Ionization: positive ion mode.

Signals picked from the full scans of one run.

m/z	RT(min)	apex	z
640.882	0.70	2.7e2	-
268.948	0.70	1.6e2	-
642.879	0.70	1.4e2	-
128.020	0.70	1.3e2	-
672.829	0.70	1.2e2	-
383.929	0.70	1.0e2	-
524.903	0.70	8.5e1	-
270.949	0.70	8.1e1	-
412.924	0.70	6.0e1	-
223.988	0.71	4.6e2	-
182.962	0.71	4.1e2	-
200.972	0.71	3.3e2	-
111.009	0.71	3.0e2	-
213.917	0.71	2.7e2	-
254.942	0.71	2.1e2	-
638.879	0.71	2.1e2	-
639.881	0.71	2.0e2	-
382.929	0.71	1.8e2	-
671.836	0.71	1.7e2	-
225.988	0.71	1.7e2	1
413.881	0.71	1.7e2	-
224.991	0.71	1.6e2	-
184.961	0.71	1.5e2	-
670.834	0.71	1.4e2	-
183.965	0.71	1.4e2	-
384.926	0.71	1.4e2	-
202.971	0.71	1.2e2	-
414.884	0.71	1.1e2	-
201.975	0.71	1.0e2	-
231.925	0.71	9.6e1	-
673.832	0.71	8.7e1	-
269.948	0.71	8.2e1	-
526.901	0.71	7.8e1	-
644.849	0.71	7.6e1	-
110.001	0.72	7.7e2	-
112.006	0.72	2.9e2	-
641.873	0.72	1.7e2	-
114.988	0.72	1.5e2	-
214.917	0.72	1.1e2	-
112.968	0.72	1.0e2	-
140.962	0.73	2.4e2	-
151.037	0.73	1.1e2	-
320.866	0.76	5.0e2	-
426.820	0.77	2.8e2	-
594.746	0.77	1.8e2	-
494.809	0.77	1.7e2	-
578.768	0.77	1.3e2	-
258.900	0.77	1.1e2	-
664.728	0.77	6.6e1	-
410.850	0.77	6.1e1	-
274.873	0.78	9.0e2	-
526.756	0.78	5.9e2	-
442.794	0.78	5.2e2	-
510.781	0.78	4.0e2	-
444.793	0.78	2.3e2	-
610.715	0.78	1.6e2	-
512.781	0.78	1.5e2	-
662.731	0.78	9.8e1	-
680.703	0.78	9.8e1	-
848.627	0.78	9.3e1	-
1098.519	0.78	8.5e1	-
190.913	0.79	3.3e2	-
528.754	0.79	2.9e2	-
276.874	0.79	2.3e2	-
358.833	0.79	2.2e2	-
600.702	0.79	1.6e2	-
852.587	0.79	1.4e2	-
778.638	0.79	1.3e2	-
946.560	0.79	1.2e2	-
702.635	0.79	1.1e2	-
952.523	0.79	9.4e1	-
596.743	0.79	8.6e1	-
612.715	0.79	8.4e1	-
686.654	0.79	8.1e1	-
1072.503	0.79	7.1e1	-
290.845	0.79	3.0e3	1
206.881	0.79	1.8e3	-
122.923	0.79	1.2e3	-
542.728	0.79	6.5e2	-
208.885	0.79	6.0e2	-
458.769	0.79	5.8e2	-
544.728	0.79	3.3e2	-
460.767	0.79	2.6e2	-
124.924	0.79	2.3e2	-
616.675	0.79	2.0e2	-
700.638	0.79	1.7e2	-
364.793	0.79	1.5e2	-
448.756	0.79	1.3e2	-
632.651	0.79	1.1e2	-
1020.512	0.79	1.1e2	-
214.846	0.79	1.0e2	-
626.686	0.79	9.6e1	-
1030.512	0.79	8.9e1	-
954.523	0.79	7.3e1	-
922.565	0.79	6.9e1	-
1284.389	0.79	6.0e1	-
212.848	0.81	4.0e2	-
184.073	0.83	2.6e2	-
174.894	0.83	1.9e2	-
348.776	0.83	1.3e2	-
105.110	0.83	9.5e1	-
294.852	0.83	7.2e1	-
134.045	0.83	6.3e1	-
133.061	0.83	6.2e1	-
310.822	0.84	8.9e1	-
258.110	0.85	1.5e2	-
186.021	0.85	7.4e1	-
148.058	0.85	5.5e2	-
130.048	0.85	3.9e2	1
104.071	0.85	1.3e2	-
102.055	0.85	9.9e1	-
177.064	0.86	6.1e1	-
147.076	0.87	2.6e2	-
215.019	0.87	1.3e2	-
219.027	0.88	1.4e2	-
203.053	0.88	1.2e2	-
455.112	0.90	6.3e2	1
439.140	0.90	1.3e2	-
138.053	0.90	3.2e2	-
293.061	0.92	6.7e2	-
247.042	0.92	2.6e2	-
265.014	0.92	6.4e1	-
116.069	0.93	3.9e2	-
383.078	0.94	6.9e2	1
263.016	0.94	3.6e2	-
723.193	0.94	3.4e2	-
527.160	0.94	1.9e2	-
490.179	0.94	1.9e2	1
145.052	0.94	1.3e2	-
867.258	0.94	1.1e2	-
476.162	0.94	8.2e1	-
677.188	0.94	7.7e1	-
1189.428	0.94	7.5e1	1
365.101	0.95	1.1e3	1
382.075	0.95	8.6e2	-
543.129	0.95	8.1e2	1
335.062	0.95	4.4e2	-
325.111	0.95	4.4e2	1
343.124	0.95	2.7e2	-
127.039	0.95	2.4e2	-
738.148	0.95	1.7e2	1
145.049	0.95	1.6e2	-
1065.309	0.95	1.5e2	-
123.055	0.95	1.4e2	-
523.188	0.95	1.1e2	-
1407.434	0.95	1.0e2	-
541.132	0.95	9.9e1	-
163.061	0.95	9.0e1	-
279.047	0.95	9.0e1	-
666.179	0.95	7.8e1	-
696.214	0.95	7.3e1	-
558.086	0.95	6.7e1	-
441.098	0.95	6.2e1	-
348.067	0.96	8.7e2	1
276.119	0.96	2.4e2	-
707.214	0.96	2.2e2	-
514.126	0.96	1.1e2	-
289.093	0.96	7.9e1	-
396.035	0.96	1.1e2	1
837.132	0.96	8.6e1	-
217.129	0.96	5.8e1	-
517.004	0.98	9.7e1	-
277.972	1.12	8.6e1	-
118.086	1.29	1.4e2	-
348.066	1.31	8.6e2	1
146.091	1.31	7.8e1	-
261.057	1.31	7.5e1	-
185.008	1.36	1.3e2	-
242.990	1.40	6.4e1	-
150.059	1.44	1.3e2	-
133.033	1.44	7.9e1	-
227.017	1.49	2.6e2	-
242.990	1.49	1.6e2	-
462.983	1.49	1.4e2	1
113.024	1.49	9.9e1	-
125.024	1.49	8.7e1	-
405.984	1.49	8.4e1	-
143.035	1.49	7.9e1	-
141.019	1.49	7.8e1	-
169.014	1.50	2.3e2	1
449.975	1.50	1.0e2	-
450.980	1.50	6.0e1	-
337.088	1.51	2.9e2	2
322.086	1.51	1.0e2	-
393.982	1.51	3.7e2	1
437.973	1.51	2.8e2	-
438.979	1.51	2.6e2	1
129.018	1.51	2.6e2	1
111.008	1.51	9.6e1	-
157.017	1.51	7.5e1	-
139.002	1.52	2.4e2	-
215.017	1.52	1.7e2	1
165.055	1.73	2.1e2	-
123.044	1.73	2.1e2	1
643.177	1.83	1.4e2	-
514.127	1.83	9.0e1	-
322.082	1.83	2.9e2	2
330.061	1.83	1.6e2	-
332.133	1.84	1.8e2	-
113.035	1.85	7.2e1	-
